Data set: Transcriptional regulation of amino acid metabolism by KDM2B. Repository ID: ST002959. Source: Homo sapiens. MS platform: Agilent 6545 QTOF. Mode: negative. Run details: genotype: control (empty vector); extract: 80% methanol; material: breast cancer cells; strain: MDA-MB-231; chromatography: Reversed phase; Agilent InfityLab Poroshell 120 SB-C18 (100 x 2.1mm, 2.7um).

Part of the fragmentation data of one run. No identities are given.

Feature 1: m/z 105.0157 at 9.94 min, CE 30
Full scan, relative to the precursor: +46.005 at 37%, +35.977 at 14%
(65.081,999)
(88.058,935)
(83.361,928)

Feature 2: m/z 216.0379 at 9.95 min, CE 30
(216.039,999)
(86.009,139)
(199.025,80)
(197.003,60)
(87.005,55)
(176.997,48)
(152.996,46)
(194.986,44)
(171.100,31)
(85.013,26)
(118.848,25)

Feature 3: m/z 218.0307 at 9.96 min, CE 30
(218.031,999)
(87.005,66)
(86.008,31)
(173.024,25)
(200.020,20)
(172.027,17)
(198.998,16)
(178.993,11)
(201.016,9)
(131.012,9)
(130.015,8)
(112.984,7)
(170.986,7)
(71.102,6)
(197.003,6)
(145.028,6)

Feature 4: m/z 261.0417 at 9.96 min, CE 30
(130.017,999)
(131.012,613)
(129.020,264)
(218.031,256)
(217.036,161)
(261.043,91)
(244.029,90)
(243.030,83)
(219.026,34)
(216.038,21)

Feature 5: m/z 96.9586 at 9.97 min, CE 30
(96.958,999)
(78.957,644)
(79.956,51)

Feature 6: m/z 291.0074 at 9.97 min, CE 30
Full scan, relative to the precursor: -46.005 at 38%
(186.997,999)
(207.005,558)
(130.016,354)
(131.012,314)
(166.992,167)
(145.028,154)
(230.988,133)
(227.011,129)
(244.029,110)
(217.033,109)
(129.020,102)
(210.982,86)
(218.031,83)
(261.044,75)
(144.031,67)
(262.039,63)
(270.980,61)
(246.027,57)
(245.027,56)
(111.061,46)
(74.094,43)

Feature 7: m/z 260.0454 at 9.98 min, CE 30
(130.017,999)
(129.020,586)
(131.012,303)
(217.036,270)
(243.031,118)
(218.031,115)
(216.038,98)
(260.046,74)
(242.034,58)
(128.023,48)
(154.992,43)
(220.983,33)
(174.997,32)

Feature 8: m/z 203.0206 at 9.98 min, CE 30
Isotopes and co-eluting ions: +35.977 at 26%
(158.011,999)
(157.015,344)
(130.017,233)
(129.020,75)
(182.987,67)
(174.024,36)
(131.012,36)
(160.027,24)
(173.027,23)
(116.995,22)

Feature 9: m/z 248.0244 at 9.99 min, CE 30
(218.031,999)
(202.020,634)
(219.027,481)
(174.024,433)
(203.015,316)
(175.020,303)
(217.033,234)
(176.998,211)
(131.012,208)
(112.985,181)
(130.015,160)
(115.019,128)
(103.001,117)
(188.997,117)
(206.987,106)
(209.005,95)
(68.994,92)
(201.021,88)
(220.030,81)
(226.995,81)
(228.990,79)
(92.995,78)
(173.027,70)
(164.996,52)
(157.008,46)
(119.010,46)
(72.943,46)
(198.998,44)

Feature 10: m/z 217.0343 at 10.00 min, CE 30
(217.033,999)
(86.009,70)
(87.005,66)
(172.027,40)
(200.019,38)
(199.022,27)
(176.995,20)
(197.003,18)
(171.030,15)
(144.031,13)
(152.996,10)
(130.017,10)
(131.012,8)
(128.995,8)

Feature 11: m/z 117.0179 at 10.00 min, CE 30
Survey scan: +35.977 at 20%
(73.028,999)
(99.924,555)
(78.109,215)

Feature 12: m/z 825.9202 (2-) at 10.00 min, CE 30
(796.475,999)
(593.270,673)
(797.478,454)
(594.271,212)
(218.092,200)
(462.179,110)
(130.086,76)
(127.049,67)
(309.170,63)
(503.339,61)
(1041.560,58)
(798.484,57)
(319.155,56)
(1040.540,55)
(1022.535,53)
(496.260,53)
(536.336,52)
(408.243,50)
(404.267,49)
(174.103,43)
(267.149,40)
(595.276,36)
(513.284,35)
(504.337,32)
(463.187,30)
(549.277,27)
(452.274,25)
(1023.559,25)

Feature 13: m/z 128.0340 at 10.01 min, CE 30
(128.034,999)
(72.306,484)
(72.527,315)
(65.491,311)
(115.286,305)
(118.147,299)
(76.570,280)
(85.483,258)

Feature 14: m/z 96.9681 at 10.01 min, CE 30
(78.957,999)
(79.956,83)

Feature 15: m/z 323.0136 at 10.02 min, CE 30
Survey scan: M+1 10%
(198.998,999)
(219.005,883)
(239.013,281)
(242.988,269)
(178.993,246)
(70.916,160)
(282.982,151)
(214.994,145)
(262.995,124)
(78.957,87)
(146.985,78)

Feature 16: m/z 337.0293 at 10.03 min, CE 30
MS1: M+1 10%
(232.986,999)
(213.013,619)
(193.008,618)
(204.988,413)
(252.990,277)
(72.096,210)
(166.992,130)
(294.915,126)
(123.901,125)
(150.901,123)
(131.843,122)
(173.001,119)
(186.997,111)
(319.112,110)
(188.997,108)
(85.956,108)
(66.040,94)

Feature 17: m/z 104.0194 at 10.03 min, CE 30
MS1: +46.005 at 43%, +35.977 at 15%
(92.770,999)
(89.572,962)

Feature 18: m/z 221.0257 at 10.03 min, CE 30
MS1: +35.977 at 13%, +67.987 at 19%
(175.019,999)
(221.027,329)
(174.024,268)
(137.000,250)
(154.992,249)
(131.012,182)
(89.003,156)
(185.874,130)
(92.994,76)
(180.992,67)
(192.987,63)
(104.025,56)
(152.996,53)
(103.919,50)
(82.115,47)

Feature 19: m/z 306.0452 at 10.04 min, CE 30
(175.019,999)
(174.024,783)
(288.033,592)
(287.039,212)
(131.012,211)
(289.033,206)
(262.039,204)
(69.946,144)
(130.015,144)
(244.027,135)
(173.027,110)
(181.006,79)
(220.983,58)
(263.031,56)
(245.023,56)
(243.031,51)
(261.044,51)
(161.001,43)
(218.031,42)
(154.992,38)
(266.988,36)
(201.016,33)
(152.996,30)
(219.027,30)
(264.992,29)
(167.983,28)
(192.990,26)
(127.942,24)

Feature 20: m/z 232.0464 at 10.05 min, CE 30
(232.047,999)
(102.004,121)
(112.984,79)
(125.096,79)
(101.004,76)
(146.081,62)
(166.992,57)
(190.992,55)
(212.999,55)
(193.008,54)
(204.988,51)
(210.999,49)
(103.000,48)
(87.005,43)
(115.919,42)
(130.991,41)
(116.995,40)
(68.994,40)
(171.102,37)
(59.012,34)
(147.005,34)
(188.022,32)
(169.007,31)
(173.001,31)
(72.941,30)
(117.138,28)
(51.034,25)
(84.007,24)

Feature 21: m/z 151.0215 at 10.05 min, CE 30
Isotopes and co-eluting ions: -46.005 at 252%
(105.016,999)
(131.012,255)
(107.049,145)
(104.020,116)
(122.951,86)

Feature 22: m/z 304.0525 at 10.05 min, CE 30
(174.022,999)
(173.027,888)
(287.040,744)
(286.042,525)
(261.044,248)
(220.983,241)
(181.006,200)
(175.019,157)
(130.015,154)
(172.030,150)
(243.031,144)
(201.013,136)
(224.997,134)
(154.993,116)
(198.998,114)
(244.983,111)
(71.976,111)
(178.990,82)
(219.005,80)
(264.988,74)
(216.990,71)
(197.003,64)
(129.020,61)
(129.828,59)

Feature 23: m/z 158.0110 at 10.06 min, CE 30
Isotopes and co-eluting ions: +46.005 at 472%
(131.012,999)
(130.017,864)
(158.010,183)
(114.987,132)
(102.988,105)
(97.064,86)
(92.995,74)
(129.020,71)
(113.059,61)
(86.992,53)
(116.938,42)
(59.012,40)
(144.025,37)
(57.050,37)
(61.002,35)

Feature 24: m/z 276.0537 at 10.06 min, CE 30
(131.012,999)
(130.017,714)
(192.990,552)
(145.028,497)
(144.031,298)
(232.047,297)
(233.043,189)
(212.996,103)
(129.020,91)
(276.055,68)
(216.990,68)
(258.045,65)
(236.997,62)
(231.052,55)
(143.035,41)
(162.998,38)
(259.039,37)
(244.026,36)
(256.983,32)
(161.001,29)
(245.027,28)
(146.011,28)
(95.892,26)
(169.010,25)
(189.773,24)

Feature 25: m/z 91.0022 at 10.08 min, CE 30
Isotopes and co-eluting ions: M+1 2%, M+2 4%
(54.261,999)
(85.035,905)
(53.359,902)
(72.514,881)
(79.096,779)

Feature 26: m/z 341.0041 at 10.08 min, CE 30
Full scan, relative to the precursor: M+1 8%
(216.990,999)
(236.997,874)
(257.003,205)
(260.980,93)
(116.146,58)
(72.941,55)

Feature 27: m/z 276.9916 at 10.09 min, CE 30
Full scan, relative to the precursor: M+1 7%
(131.012,999)
(192.990,767)
(145.028,463)
(130.017,283)
(144.031,170)
(233.042,156)
(212.996,131)
(232.048,125)
(216.990,87)
(236.997,69)
(259.039,62)
(244.029,47)
(257.007,43)
(245.023,41)
(146.011,32)
(147.007,26)
(221.042,23)
(173.985,22)

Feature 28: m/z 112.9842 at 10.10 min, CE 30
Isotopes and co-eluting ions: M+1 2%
(68.994,999)
(112.985,48)

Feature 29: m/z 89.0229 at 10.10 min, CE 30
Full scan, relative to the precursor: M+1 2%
(89.023,999)
(69.848,173)
(71.012,48)
(84.659,32)
(67.963,28)

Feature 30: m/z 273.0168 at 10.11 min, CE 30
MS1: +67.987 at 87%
(169.008,999)
(232.982,647)
(189.014,417)
(192.990,346)
(212.996,318)
(129.020,300)
(130.015,284)
(142.991,241)
(204.991,203)
(144.031,177)
(92.994,153)
(252.990,144)
(208.985,140)
(83.090,110)

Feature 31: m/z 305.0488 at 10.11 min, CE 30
(174.024,999)
(287.039,485)
(175.019,426)
(288.034,394)
(173.027,325)
(220.983,180)
(130.016,157)
(262.037,140)
(181.007,127)
(131.012,121)
(154.992,120)
(261.040,118)
(286.041,116)
(201.013,109)
(244.983,103)
(244.026,94)
(264.992,90)
(192.990,76)
(243.031,54)
(216.990,43)
(240.992,39)
(260.046,34)
(217.860,32)
(224.997,30)
(120.136,28)
(174.162,27)

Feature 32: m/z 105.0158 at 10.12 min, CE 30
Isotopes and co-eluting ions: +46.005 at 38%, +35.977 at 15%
(71.668,999)
(102.599,674)
(61.688,608)
(79.575,573)
(65.215,550)

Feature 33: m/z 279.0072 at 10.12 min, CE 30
(145.007,999)
(112.984,766)
(209.005,542)
(68.994,384)
(238.992,230)
(147.008,221)
(218.031,208)
(170.986,182)
(131.012,181)
(168.991,150)
(130.017,140)
(259.000,121)
(148.026,112)
(192.990,102)
(218.987,94)
(199.001,92)
(146.011,87)
(55.927,82)
(183.185,68)

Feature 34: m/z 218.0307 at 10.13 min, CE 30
(218.031,999)
(87.005,66)
(86.009,33)
(173.024,27)
(172.028,22)
(200.020,19)
(198.998,16)
(201.016,12)
(178.990,11)
(131.012,11)
(144.031,10)
(170.986,9)
(71.103,8)
(130.015,7)
(145.028,6)

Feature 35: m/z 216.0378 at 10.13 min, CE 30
(216.038,999)
(86.008,113)
(87.005,63)
(197.003,61)
(176.995,59)
(199.022,52)
(171.030,51)
(152.996,44)
(166.992,39)
(133.009,38)
(85.012,28)
(131.012,25)
(142.879,24)
(190.121,22)
(113.095,20)
(190.869,20)

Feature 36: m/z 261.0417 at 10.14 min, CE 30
(130.017,999)
(131.012,628)
(129.020,277)
(218.031,261)
(217.036,164)
(243.031,102)
(261.043,90)
(244.029,90)
(219.026,36)
(216.038,24)
(220.983,20)

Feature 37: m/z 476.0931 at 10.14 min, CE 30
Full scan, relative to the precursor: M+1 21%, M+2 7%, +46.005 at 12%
(167.972,999)
(145.991,274)
(229.134,168)
(298.155,85)
(58.995,57)
(398.116,46)
(102.985,44)
(223.016,33)
(368.122,26)
(322.881,26)
(220.865,25)
(140.914,22)
(53.989,22)

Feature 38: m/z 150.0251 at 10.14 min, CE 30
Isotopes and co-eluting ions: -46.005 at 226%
(105.016,999)
(104.020,477)
(131.012,299)
(130.015,236)
(122.951,110)

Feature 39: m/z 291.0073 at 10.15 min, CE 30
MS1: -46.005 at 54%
(186.997,999)
(207.004,547)
(130.015,347)
(131.013,293)
(166.992,121)
(145.028,112)
(218.031,110)
(230.988,108)
(270.980,102)
(245.023,71)
(217.033,62)
(210.982,61)
(261.044,57)
(244.026,50)
(129.020,48)
(227.011,46)

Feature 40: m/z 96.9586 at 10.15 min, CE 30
(96.958,999)
(78.957,626)
(79.956,65)

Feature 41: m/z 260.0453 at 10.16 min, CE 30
(130.017,999)
(129.020,581)
(217.033,288)
(131.012,267)
(243.031,143)
(218.031,104)
(216.038,84)
(242.035,75)
(260.046,71)
(128.023,51)
(145.050,48)
(174.996,33)
(220.983,32)
(154.992,30)

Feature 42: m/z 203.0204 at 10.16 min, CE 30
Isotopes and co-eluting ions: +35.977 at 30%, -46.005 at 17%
(158.011,999)
(157.015,343)
(130.017,193)
(171.102,112)
(129.020,75)
(174.024,45)
(182.988,43)
(131.012,33)
(116.995,31)

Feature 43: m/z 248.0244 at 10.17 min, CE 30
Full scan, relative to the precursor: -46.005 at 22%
(218.031,999)
(202.020,593)
(174.024,587)
(219.027,491)
(203.015,440)
(175.019,366)
(131.013,364)
(217.033,298)
(130.017,220)
(201.021,190)
(226.992,184)
(176.997,153)
(112.985,149)
(115.019,147)
(206.987,144)
(173.027,124)
(209.002,112)
(229.010,96)
(220.030,92)
(198.998,87)
(180.990,86)
(92.995,79)
(188.997,74)
(178.993,74)
(164.996,70)
(223.161,64)
(117.016,60)
(179.994,56)

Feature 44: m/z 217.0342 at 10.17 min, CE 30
(217.033,999)
(86.008,61)
(87.005,55)
(200.019,40)
(172.027,39)
(199.022,23)
(144.031,16)
(130.017,16)
(197.003,15)
(176.995,15)
(171.030,12)
(131.012,12)
(152.996,12)
(140.106,8)
(113.003,8)
(156.989,8)

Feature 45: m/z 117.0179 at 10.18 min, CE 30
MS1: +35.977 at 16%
(73.028,999)
(52.934,507)
(99.924,471)

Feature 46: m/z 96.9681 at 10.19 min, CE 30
(78.957,999)
(79.956,75)

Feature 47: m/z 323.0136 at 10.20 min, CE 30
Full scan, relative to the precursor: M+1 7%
(198.998,999)
(219.005,850)
(127.086,330)
(239.010,222)
(245.129,190)
(242.988,170)
(192.990,135)
(178.993,133)
(72.096,88)
(282.978,79)
(255.195,78)
(214.994,72)
(269.753,68)
(216.987,66)
(103.085,50)

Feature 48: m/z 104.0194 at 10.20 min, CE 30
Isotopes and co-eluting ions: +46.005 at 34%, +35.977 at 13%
(70.269,999)
(97.716,345)
(59.439,221)

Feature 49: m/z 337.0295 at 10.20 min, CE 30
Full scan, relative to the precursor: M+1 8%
(232.983,999)
(213.014,820)
(193.008,437)
(204.988,316)
(252.990,213)
(173.001,193)
(236.997,190)
(246.981,137)
(166.994,127)
(108.989,92)
(155.092,86)
(74.061,82)

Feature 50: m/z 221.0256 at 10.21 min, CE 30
(175.019,999)
(221.023,381)
(174.024,262)
(154.992,254)
(89.004,242)
(137.000,204)
(131.012,176)
(92.994,100)
(181.008,98)
(185.874,85)
(176.018,85)
(200.997,76)
(116.995,59)
(130.015,58)
(149.081,58)
(192.987,54)
(55.896,43)

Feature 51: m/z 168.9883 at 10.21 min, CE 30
(168.989,999)
(149.001,155)
(128.995,136)
(156.075,82)
(165.094,81)
(68.994,76)
